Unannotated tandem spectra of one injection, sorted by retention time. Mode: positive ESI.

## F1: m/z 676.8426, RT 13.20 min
33-100% | 200.9531,336.9229,226.9539
8-33% | 362.9231,158.9674,472.9038,404.9066,242.9228,413.8537
0-8% | 288.9268

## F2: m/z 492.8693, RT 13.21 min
33-100% | 220.9352,288.9247,158.9640
8-33% | 262.9075,273.7959,238.9469,282.8731,352.9122,226.9494,221.9129

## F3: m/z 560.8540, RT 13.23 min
33-100% | 288.9237,220.9355
8-33% | 422.8701,158.9615,226.9535,304.8920,440.8473,289.9191,352.9026,262.9240

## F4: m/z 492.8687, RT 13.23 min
33-100% | 220.9348,288.9214
8-33% | 238.9456,226.9563,464.7939,263.9347,311.8817,345.8868,200.9591,412.8139

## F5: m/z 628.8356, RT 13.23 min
33-100% | 288.9225,220.9345
8-33% | 289.9234,226.9537,273.9606,425.8834,428.8580,402.8348,378.8375,564.8539

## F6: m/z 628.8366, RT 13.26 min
33-100% | 288.9206,220.9350,226.9532
8-33% | 424.9073,454.8515,356.9103,282.9039,560.8323,580.8019,337.0797

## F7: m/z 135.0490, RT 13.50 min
33-100% | 121.0884,120.0771
8-33% | 106.0684,122.0924,117.0633,74.0183,121.9187,108.0802,104.8991
0-8% | 116.9362

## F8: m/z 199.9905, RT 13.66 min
33-100% | 122.9486,158.9704,176.9809,174.9742,140.9602,156.9629,97.9925
8-33% | 138.9601,101.9494,159.9673

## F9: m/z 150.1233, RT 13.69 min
33-100% | 135.1041,134.0965
8-33% | 120.0809,136.1079
0-8% | 121.0852,91.0531,119.0732,137.1085,93.0691,107.0718

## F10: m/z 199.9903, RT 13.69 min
33-100% | 140.9593,176.9807,122.9469,158.9722,156.9583,150.9572,120.9559,159.9726,194.9915
8-33% | 170.9595

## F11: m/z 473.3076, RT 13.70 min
33-100% | 333.3661,270.1333,202.0651,344.9253,261.8793,397.3813,200.0617,223.0660,133.0552,342.8401

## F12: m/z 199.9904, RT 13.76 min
33-100% | 158.9711,176.9807,122.9463,140.9605,156.9664,135.9440
8-33% | 141.9605,168.9646,174.9776,120.9536

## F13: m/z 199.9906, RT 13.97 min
33-100% | 158.9714,140.9595,174.9730,150.9529,156.9652,122.9495,168.9642,128.9519,176.9807
8-33% | 141.9613

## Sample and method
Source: Acropora yongei
Instrument: maXis
Study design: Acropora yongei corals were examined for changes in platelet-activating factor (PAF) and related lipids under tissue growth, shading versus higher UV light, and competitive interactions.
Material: coral tissue extract
Extract: 70% methanol
Method: C18 UPLC, positive ESI, maXis Q-TOF
Study: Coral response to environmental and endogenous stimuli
